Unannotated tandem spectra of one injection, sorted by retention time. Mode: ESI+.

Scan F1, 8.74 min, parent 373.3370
m/z: 158.9586 Int.: 100
m/z: 371.1679 Int.: 91
m/z: 265.0735 Int.: 84
m/z: 320.0650 Int.: 81
m/z: 371.3056 Int.: 79
m/z: 165.1575 Int.: 78
m/z: 332.2193 Int.: 71
m/z: 311.1909 Int.: 68
m/z: 322.2297 Int.: 67
m/z: 343.8838 Int.: 64
m/z: 330.1947 Int.: 62
m/z: 329.2552 Int.: 56
m/z: 371.2230 Int.: 51

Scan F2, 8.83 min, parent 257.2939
m/z: 117.0917 Int.: 100
m/z: 145.1212 Int.: 59
m/z: 103.0729 Int.: 59
m/z: 201.1872 Int.: 57
m/z: 111.0765 Int.: 54
m/z: 159.1357 Int.: 54
m/z: 125.0947 Int.: 46
m/z: 98.1080 Int.: 39
m/z: 150.1395 Int.: 37
m/z: 197.1283 Int.: 37
m/z: 238.2174 Int.: 36
m/z: 219.7903 Int.: 32
m/z: 163.1495 Int.: 32
m/z: 169.2050 Int.: 32
m/z: 184.1228 Int.: 31
m/z: 237.1773 Int.: 29
m/z: 163.1102 Int.: 29
m/z: 226.1465 Int.: 29

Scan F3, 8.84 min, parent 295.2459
m/z: 257.2462 Int.: 100
m/z: 160.1315 Int.: 27
m/z: 239.2326 Int.: 26
m/z: 275.2585 Int.: 8
m/z: 177.0416 Int.: 8
m/z: 173.0972 Int.: 8
m/z: 277.2205 Int.: 7
m/z: 220.2627 Int.: 7
m/z: 127.1462 Int.: 7
m/z: 69.9620 Int.: 7
m/z: 155.1057 Int.: 7
m/z: 165.1678 Int.: 7
m/z: 187.1654 Int.: 7
m/z: 255.2324 Int.: 7
m/z: 149.0394 Int.: 6
m/z: 245.1381 Int.: 6
m/z: 181.1617 Int.: 6
m/z: 214.9113 Int.: 6

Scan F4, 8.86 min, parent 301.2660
m/z: 258.2485 Int.: 100
m/z: 257.2456 Int.: 42
m/z: 240.2377 Int.: 30
m/z: 276.2627 Int.: 15
m/z: 117.0894 Int.: 6
m/z: 239.2384 Int.: 6
m/z: 259.2523 Int.: 6
m/z: 225.7697 Int.: 6
m/z: 238.2145 Int.: 6
m/z: 104.0761 Int.: 6
m/z: 267.0602 Int.: 6
m/z: 140.1513 Int.: 5
m/z: 299.2815 Int.: 5
m/z: 109.1021 Int.: 5
m/z: 111.1156 Int.: 5
m/z: 258.2849 Int.: 5
m/z: 260.2619 Int.: 5
m/z: 184.9802 Int.: 5

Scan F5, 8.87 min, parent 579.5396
m/z: 301.2092 Int.: 100
m/z: 302.2147 Int.: 19
m/z: 577.3490 Int.: 9
m/z: 297.2351 Int.: 7
m/z: 335.0858 Int.: 7
m/z: 334.0873 Int.: 7
m/z: 181.0681 Int.: 5
m/z: 253.1765 Int.: 5
m/z: 301.2588 Int.: 5
m/z: 577.2631 Int.: 5
m/z: 303.2199 Int.: 5
m/z: 206.0453 Int.: 4
m/z: 228.1051 Int.: 4
m/z: 342.2400 Int.: 4
m/z: 114.0430 Int.: 4
m/z: 261.1129 Int.: 4
m/z: 296.0627 Int.: 4
m/z: 296.8233 Int.: 4

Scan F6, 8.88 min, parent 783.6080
m/z: 754.4421 Int.: 100
m/z: 413.2612 Int.: 94
m/z: 780.5150 Int.: 85
m/z: 351.1420 Int.: 72
m/z: 557.3125 Int.: 72
m/z: 581.3446 Int.: 71
m/z: 335.1089 Int.: 69
m/z: 655.3378 Int.: 66
m/z: 301.2068 Int.: 64
m/z: 651.4542 Int.: 64
m/z: 279.0839 Int.: 61
m/z: 781.3818 Int.: 58
m/z: 350.1754 Int.: 57
m/z: 749.4633 Int.: 56
m/z: 754.4766 Int.: 55
m/z: 363.2285 Int.: 54
m/z: 657.5410 Int.: 54
m/z: 359.2183 Int.: 53

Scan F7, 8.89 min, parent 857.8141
m/z: 301.2102 Int.: 100
m/z: 302.2183 Int.: 23
m/z: 855.6805 Int.: 13
m/z: 253.2749 Int.: 11
m/z: 323.1132 Int.: 11
m/z: 754.6423 Int.: 11
m/z: 755.5665 Int.: 11
m/z: 537.5490 Int.: 11
m/z: 819.4763 Int.: 11
m/z: 438.6996 Int.: 10
m/z: 324.1586 Int.: 10
m/z: 685.7772 Int.: 10
m/z: 331.1723 Int.: 10
m/z: 156.0442 Int.: 10
m/z: 267.0897 Int.: 10
m/z: 162.0523 Int.: 10
m/z: 605.3849 Int.: 9
m/z: 793.5305 Int.: 9

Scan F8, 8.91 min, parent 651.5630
m/z: 649.4322 Int.: 100
m/z: 608.4285 Int.: 86
m/z: 503.2993 Int.: 41
m/z: 609.4293 Int.: 37
m/z: 313.1649 Int.: 36
m/z: 379.2975 Int.: 36
m/z: 566.4009 Int.: 36
m/z: 372.1999 Int.: 35
m/z: 587.4221 Int.: 34
m/z: 314.1589 Int.: 33
m/z: 446.2256 Int.: 32
m/z: 295.1870 Int.: 31
m/z: 419.2325 Int.: 31
m/z: 577.3771 Int.: 31
m/z: 313.2007 Int.: 31
m/z: 626.4282 Int.: 31
m/z: 584.4075 Int.: 30
m/z: 223.1282 Int.: 29

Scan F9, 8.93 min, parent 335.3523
m/z: 294.2334 Int.: 100
m/z: 276.2198 Int.: 67
m/z: 294.7298 Int.: 67
m/z: 333.2415 Int.: 63
m/z: 317.2070 Int.: 59
m/z: 295.1959 Int.: 58
m/z: 313.2056 Int.: 56
m/z: 285.2076 Int.: 54
m/z: 257.2453 Int.: 48
m/z: 285.7266 Int.: 45
m/z: 149.0273 Int.: 40
m/z: 303.2364 Int.: 38
m/z: 253.1543 Int.: 36
m/z: 276.7201 Int.: 35
m/z: 228.1561 Int.: 31
m/z: 100.9730 Int.: 31
m/z: 276.2968 Int.: 30
m/z: 295.1387 Int.: 30

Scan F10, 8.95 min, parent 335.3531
m/z: 333.2727 Int.: 100
m/z: 266.1472 Int.: 95
m/z: 333.1604 Int.: 84
m/z: 333.3268 Int.: 82
m/z: 91.0566 Int.: 70
m/z: 285.2267 Int.: 69
m/z: 207.1295 Int.: 66
m/z: 158.9587 Int.: 63
m/z: 149.1318 Int.: 62
m/z: 95.0824 Int.: 61
m/z: 113.0570 Int.: 59
m/z: 141.0211 Int.: 58
m/z: 209.1507 Int.: 58
m/z: 277.1743 Int.: 58
m/z: 319.3073 Int.: 58
m/z: 297.9800 Int.: 57
m/z: 191.1669 Int.: 55
m/z: 295.1969 Int.: 55

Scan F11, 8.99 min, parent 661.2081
m/z: 335.2902 Int.: 100
m/z: 351.2841 Int.: 54
m/z: 336.2982 Int.: 26
m/z: 352.2891 Int.: 14
m/z: 333.2778 Int.: 12
m/z: 658.4741 Int.: 12
m/z: 226.2632 Int.: 11
m/z: 325.2052 Int.: 11
m/z: 250.1362 Int.: 11
m/z: 167.1250 Int.: 11
m/z: 495.3566 Int.: 11
m/z: 389.2256 Int.: 10
m/z: 269.1422 Int.: 10
m/z: 417.1941 Int.: 10
m/z: 492.3758 Int.: 10
m/z: 137.0577 Int.: 10
m/z: 332.7853 Int.: 10
m/z: 350.2941 Int.: 10

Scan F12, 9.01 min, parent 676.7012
m/z: 351.2859 Int.: 100
m/z: 352.2876 Int.: 21
m/z: 303.2694 Int.: 9
m/z: 337.2388 Int.: 7
m/z: 512.4243 Int.: 7
m/z: 512.9221 Int.: 4
m/z: 347.2709 Int.: 4
m/z: 333.2487 Int.: 4
m/z: 674.4365 Int.: 3
m/z: 472.9037 Int.: 3
m/z: 415.2169 Int.: 3
m/z: 403.2164 Int.: 3
m/z: 314.2243 Int.: 3
m/z: 153.1070 Int.: 3
m/z: 673.4955 Int.: 3
m/z: 379.2517 Int.: 3
m/z: 348.2777 Int.: 3
m/z: 357.2825 Int.: 3

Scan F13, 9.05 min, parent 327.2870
m/z: 265.2507 Int.: 100
m/z: 149.1317 Int.: 46
m/z: 171.1339 Int.: 34
m/z: 284.2950 Int.: 32
m/z: 325.1531 Int.: 31
m/z: 215.0864 Int.: 28
m/z: 325.2430 Int.: 28
m/z: 313.2903 Int.: 27
m/z: 283.2616 Int.: 27
m/z: 325.3094 Int.: 27
m/z: 93.0883 Int.: 24
m/z: 259.0876 Int.: 24
m/z: 261.1546 Int.: 24
m/z: 285.2848 Int.: 24
m/z: 186.1537 Int.: 23
m/z: 284.2594 Int.: 23
m/z: 288.1716 Int.: 23
m/z: 182.1595 Int.: 22

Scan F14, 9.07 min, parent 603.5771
m/z: 321.2101 Int.: 100
m/z: 339.2229 Int.: 68
m/z: 322.2130 Int.: 32
m/z: 323.2195 Int.: 14
m/z: 340.2195 Int.: 13
m/z: 554.3626 Int.: 11
m/z: 123.0841 Int.: 10
m/z: 189.0952 Int.: 10
m/z: 252.3003 Int.: 10
m/z: 601.3594 Int.: 9
m/z: 235.1439 Int.: 9
m/z: 117.0723 Int.: 9
m/z: 287.1694 Int.: 9
m/z: 388.2138 Int.: 9
m/z: 327.2220 Int.: 8
m/z: 548.2880 Int.: 8
m/z: 362.2467 Int.: 8
m/z: 363.1715 Int.: 8

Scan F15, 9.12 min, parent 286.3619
m/z: 284.2931 Int.: 100
m/z: 268.2978 Int.: 30
m/z: 220.9354 Int.: 22
m/z: 235.1101 Int.: 22
m/z: 219.1978 Int.: 20
m/z: 252.9548 Int.: 20
m/z: 263.8890 Int.: 19
m/z: 113.1310 Int.: 18
m/z: 194.1691 Int.: 18
m/z: 267.1971 Int.: 17
m/z: 218.0825 Int.: 17
m/z: 241.1135 Int.: 16
m/z: 168.1483 Int.: 16
m/z: 189.1224 Int.: 16
m/z: 189.1630 Int.: 16
m/z: 248.0538 Int.: 16
m/z: 100.0829 Int.: 15
m/z: 260.0431 Int.: 15

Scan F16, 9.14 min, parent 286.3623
m/z: 284.2932 Int.: 100
m/z: 220.9287 Int.: 52
m/z: 268.3077 Int.: 41
m/z: 248.2480 Int.: 35
m/z: 268.1115 Int.: 29
m/z: 207.1120 Int.: 28

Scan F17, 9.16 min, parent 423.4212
m/z: 421.2403 Int.: 100
m/z: 313.2022 Int.: 93
m/z: 421.2908 Int.: 80
m/z: 141.0708 Int.: 79
m/z: 313.2762 Int.: 76
m/z: 288.9218 Int.: 72
m/z: 187.1454 Int.: 67
m/z: 202.1643 Int.: 67
m/z: 213.1876 Int.: 67
m/z: 105.0692 Int.: 63
m/z: 182.8962 Int.: 63
m/z: 365.0203 Int.: 63
m/z: 390.3807 Int.: 63
m/z: 161.1060 Int.: 61
m/z: 352.8651 Int.: 61
m/z: 295.1933 Int.: 60
m/z: 357.1622 Int.: 60
m/z: 380.9543 Int.: 60

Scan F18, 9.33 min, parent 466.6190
m/z: 463.2874 Int.: 100
m/z: 265.9654 Int.: 92
m/z: 463.7928 Int.: 83
m/z: 343.1205 Int.: 81
m/z: 181.0225 Int.: 75
m/z: 181.0841 Int.: 74
m/z: 96.0512 Int.: 71
m/z: 153.0505 Int.: 67
m/z: 267.1285 Int.: 65
m/z: 422.5036 Int.: 62
m/z: 453.7231 Int.: 62
m/z: 242.2797 Int.: 61
m/z: 307.1600 Int.: 60
m/z: 135.1170 Int.: 58
m/z: 225.1049 Int.: 58
m/z: 337.2586 Int.: 58
m/z: 187.0291 Int.: 57
m/z: 208.0645 Int.: 57

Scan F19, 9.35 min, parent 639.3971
m/z: 552.2764 Int.: 100
m/z: 422.2359 Int.: 97
m/z: 452.2080 Int.: 68
m/z: 579.2481 Int.: 67
m/z: 492.2206 Int.: 63
m/z: 536.2766 Int.: 59
m/z: 561.2479 Int.: 59
m/z: 466.2446 Int.: 56
m/z: 508.2848 Int.: 56
m/z: 580.2578 Int.: 54
m/z: 448.2206 Int.: 51
m/z: 421.2364 Int.: 48
m/z: 581.2864 Int.: 46
m/z: 549.2479 Int.: 45
m/z: 423.2342 Int.: 44
m/z: 337.2653 Int.: 43
m/z: 535.2650 Int.: 43
m/z: 635.4689 Int.: 43

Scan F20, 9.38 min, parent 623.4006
m/z: 545.2553 Int.: 100
m/z: 573.2523 Int.: 70
m/z: 546.2574 Int.: 38
m/z: 535.2648 Int.: 36
m/z: 564.2728 Int.: 33
m/z: 517.2391 Int.: 32
m/z: 500.2195 Int.: 32
m/z: 486.2037 Int.: 30
m/z: 504.2447 Int.: 29
m/z: 477.2302 Int.: 28
m/z: 536.2697 Int.: 27
m/z: 518.2313 Int.: 26
m/z: 574.2459 Int.: 26
m/z: 503.2386 Int.: 26
m/z: 563.2644 Int.: 25
m/z: 505.2364 Int.: 25
m/z: 487.2047 Int.: 24
m/z: 548.2508 Int.: 23

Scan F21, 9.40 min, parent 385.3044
m/z: 315.2282 Int.: 100
m/z: 382.4419 Int.: 78
m/z: 383.2855 Int.: 73
m/z: 224.1311 Int.: 62
m/z: 383.4447 Int.: 59
m/z: 316.2362 Int.: 56
m/z: 338.0852 Int.: 56
m/z: 365.7854 Int.: 55
m/z: 283.2037 Int.: 50
m/z: 310.7280 Int.: 50
m/z: 182.1033 Int.: 48
m/z: 330.9404 Int.: 47
m/z: 140.9952 Int.: 46
m/z: 367.1950 Int.: 45
m/z: 383.2191 Int.: 45
m/z: 324.1943 Int.: 43
m/z: 267.0311 Int.: 40
m/z: 163.1053 Int.: 39

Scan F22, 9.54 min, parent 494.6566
m/z: 226.9572 Int.: 100
m/z: 270.3098 Int.: 91
m/z: 271.3140 Int.: 89
m/z: 492.5471 Int.: 80
m/z: 362.9230 Int.: 68
m/z: 461.7451 Int.: 68
m/z: 487.3817 Int.: 67
m/z: 360.6502 Int.: 62
m/z: 297.3484 Int.: 60
m/z: 234.1197 Int.: 57
m/z: 373.8683 Int.: 57
m/z: 492.4208 Int.: 56
m/z: 179.1346 Int.: 55
m/z: 294.9374 Int.: 55
m/z: 333.2726 Int.: 55
m/z: 175.1326 Int.: 54
m/z: 379.1664 Int.: 54
m/z: 242.2841 Int.: 52

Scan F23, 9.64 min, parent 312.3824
m/z: 310.1815 Int.: 100
m/z: 174.9353 Int.: 98
m/z: 272.9666 Int.: 84
m/z: 238.2334 Int.: 75
m/z: 277.2809 Int.: 71

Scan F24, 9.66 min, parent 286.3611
m/z: 226.1476 Int.: 100
m/z: 284.3326 Int.: 100
m/z: 202.0493 Int.: 86
m/z: 217.1060 Int.: 70
m/z: 269.2937 Int.: 70
m/z: 158.9593 Int.: 66
m/z: 108.0939 Int.: 64
m/z: 242.0332 Int.: 64
m/z: 161.1295 Int.: 63
m/z: 220.9347 Int.: 63
m/z: 237.1815 Int.: 63
m/z: 247.0874 Int.: 59
m/z: 284.2957 Int.: 49

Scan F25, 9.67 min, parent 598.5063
m/z: 596.3826 Int.: 100
m/z: 587.3985 Int.: 78
m/z: 595.3787 Int.: 76
m/z: 210.1197 Int.: 60
m/z: 242.1323 Int.: 53
m/z: 226.9524 Int.: 52
m/z: 194.0095 Int.: 49
m/z: 588.4263 Int.: 49
m/z: 129.0501 Int.: 46
m/z: 340.3480 Int.: 43
m/z: 341.2224 Int.: 40
m/z: 596.5984 Int.: 40
m/z: 465.9082 Int.: 39
m/z: 197.1404 Int.: 38
m/z: 362.9196 Int.: 38
m/z: 595.6169 Int.: 38
m/z: 156.1914 Int.: 36
m/z: 189.0548 Int.: 36

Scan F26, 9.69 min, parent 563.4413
m/z: 226.9498 Int.: 100
m/z: 430.9118 Int.: 72
m/z: 561.3901 Int.: 51
m/z: 209.1431 Int.: 50
m/z: 530.3086 Int.: 50
m/z: 205.0857 Int.: 42
m/z: 244.1527 Int.: 42
m/z: 294.9318 Int.: 39
m/z: 204.9082 Int.: 38
m/z: 433.3119 Int.: 37
m/z: 65.9550 Int.: 36
m/z: 158.9609 Int.: 36
m/z: 394.2064 Int.: 36
m/z: 466.5360 Int.: 36
m/z: 145.9562 Int.: 35
m/z: 361.1469 Int.: 35
m/z: 237.8872 Int.: 34
m/z: 288.9236 Int.: 34

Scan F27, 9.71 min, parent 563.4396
m/z: 226.9495 Int.: 100
m/z: 362.9231 Int.: 70
m/z: 561.3566 Int.: 58
m/z: 561.4001 Int.: 54
m/z: 173.0298 Int.: 52
m/z: 477.3215 Int.: 41
m/z: 239.9816 Int.: 39
m/z: 448.2727 Int.: 39
m/z: 489.3443 Int.: 39
m/z: 546.4038 Int.: 39
m/z: 559.6978 Int.: 39
m/z: 493.1288 Int.: 37
m/z: 367.1236 Int.: 34
m/z: 481.3824 Int.: 34
m/z: 529.3640 Int.: 34
m/z: 539.2911 Int.: 34
m/z: 561.2310 Int.: 34
m/z: 238.0464 Int.: 34

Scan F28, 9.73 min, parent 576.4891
m/z: 270.3135 Int.: 100
m/z: 184.8940 Int.: 91
m/z: 573.9064 Int.: 88
m/z: 541.2804 Int.: 84
m/z: 226.9627 Int.: 81
m/z: 145.1005 Int.: 73
m/z: 320.8608 Int.: 72
m/z: 541.8362 Int.: 70
m/z: 573.8530 Int.: 69
m/z: 250.1498 Int.: 67
m/z: 440.3071 Int.: 67
m/z: 210.1167 Int.: 66
m/z: 250.1845 Int.: 66
m/z: 106.9506 Int.: 61
m/z: 153.0855 Int.: 60
m/z: 574.3973 Int.: 60
m/z: 137.9965 Int.: 58
m/z: 225.0087 Int.: 58

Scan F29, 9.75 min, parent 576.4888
m/z: 573.9061 Int.: 100
m/z: 166.0880 Int.: 60
m/z: 574.9153 Int.: 46
m/z: 565.3832 Int.: 40
m/z: 373.1656 Int.: 39
m/z: 188.1119 Int.: 36
m/z: 218.1511 Int.: 35
m/z: 175.9822 Int.: 35
m/z: 439.8823 Int.: 34
m/z: 393.2938 Int.: 33
m/z: 299.1985 Int.: 32
m/z: 540.8455 Int.: 32
m/z: 443.8556 Int.: 31
m/z: 144.0772 Int.: 31
m/z: 244.1494 Int.: 31
m/z: 533.1533 Int.: 31
m/z: 573.1750 Int.: 31
m/z: 573.7040 Int.: 31

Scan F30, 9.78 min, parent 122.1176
m/z: 106.0659 Int.: 100
m/z: 107.0717 Int.: 93
m/z: 105.9519 Int.: 38
m/z: 52.9790 Int.: 36
m/z: 103.9548 Int.: 30
m/z: 94.0745 Int.: 27

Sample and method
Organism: Cyanobacteria
Instrument: maXis
Preparation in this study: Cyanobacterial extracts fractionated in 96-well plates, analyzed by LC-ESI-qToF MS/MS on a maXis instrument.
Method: LC-ESI-qToF MS/MS, maXis
Dataset: Cyanobacteria
